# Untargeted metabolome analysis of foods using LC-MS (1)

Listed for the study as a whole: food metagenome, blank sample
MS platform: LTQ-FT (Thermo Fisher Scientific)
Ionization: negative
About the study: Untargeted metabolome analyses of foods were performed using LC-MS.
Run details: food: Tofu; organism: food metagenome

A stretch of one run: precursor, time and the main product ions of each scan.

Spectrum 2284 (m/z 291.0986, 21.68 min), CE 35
peak_mz = 108.9410; 118.9321; 126.9992; 140.9985; 162.8297; 167.0098; 180.1750; 185.0890; 200.9532; 247.1470; 273.1819
Relative = 5; 13; 57; 4; 3; 28; 2; 21; 3; 100; 17

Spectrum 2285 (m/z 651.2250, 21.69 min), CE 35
peak_mz = 291.0912; 292.2407; 309.1659; 310.2298; 499.1963; 507.0300; 554.3124; 564.8105; 585.5551; 616.0860; 617.1572; 617.9243
Relative = 6; 14; 100; 100; 3; 3; 3; 3; 31; 6; 5; 3

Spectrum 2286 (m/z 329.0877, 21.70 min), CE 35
peak_mz = 101.1375; 108.1283; 113.0195; 122.0079; 122.9738; 129.1493; 142.8951; 158.1192; 158.9390; 160.9928; 165.0703; 190.9519; 203.1547; 208.8604; 242.9841; 267.2896; 282.8627; 284.9814; 308.9988; 311.0271
Relative = 8; 3; 10; 3; 21; 6; 12; 4; 3; 100; 12; 37; 2; 13; 4; 13; 3; 12; 2; 13

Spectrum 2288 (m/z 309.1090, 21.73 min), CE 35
peak_mz = 127.9238; 167.0579; 180.0880; 273.1457; 291.1061
Relative = 100; 2; 5; 2; 89

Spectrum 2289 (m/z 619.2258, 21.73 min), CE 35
peak_mz = 291.2398; 309.1221
Relative = 12; 100

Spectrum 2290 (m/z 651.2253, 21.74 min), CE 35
peak_mz = 291.1779; 309.2314; 633.0226
Relative = 19; 100; 2

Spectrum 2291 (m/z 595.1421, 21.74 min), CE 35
peak_mz = 328.2070; 346.2131; 347.3529; 460.2731; 504.2510; 505.1595; 506.8204; 522.1203; 549.1526; 558.4736; 576.8024
Relative = 42; 35; 3; 100; 5; 5; 3; 2; 2; 4; 7

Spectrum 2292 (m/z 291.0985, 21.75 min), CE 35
peak_mz = 108.9379; 119.0398; 126.9696; 140.9466; 162.9009; 167.0670; 177.9343; 184.9882; 245.1103; 247.1758; 273.1592
Relative = 6; 14; 50; 2; 4; 35; 3; 21; 4; 100; 23

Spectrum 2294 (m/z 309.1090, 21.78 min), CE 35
peak_mz = 127.9308; 180.0386; 291.1302
Relative = 100; 3; 88

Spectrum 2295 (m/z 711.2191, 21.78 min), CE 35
peak_mz = 292.2060; 363.1701; 371.1317; 399.0446; 400.4398; 512.0006; 529.5175; 546.4112; 549.3896; 582.2689; 657.3743; 665.3186; 673.3425; 675.2613; 693.1287
Relative = 9; 21; 2; 13; 4; 3; 3; 4; 3; 3; 5; 100; 3; 4; 8

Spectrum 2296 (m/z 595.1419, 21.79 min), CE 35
peak_mz = 211.0999; 328.1452; 346.2288; 412.0923; 442.4166; 460.1661; 497.7548; 505.2706; 559.0318
Relative = 6; 45; 18; 7; 5; 100; 3; 3; 7

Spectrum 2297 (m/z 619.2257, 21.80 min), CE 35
peak_mz = 291.1310; 292.0129; 309.1432; 310.1918
Relative = 8; 5; 100; 35
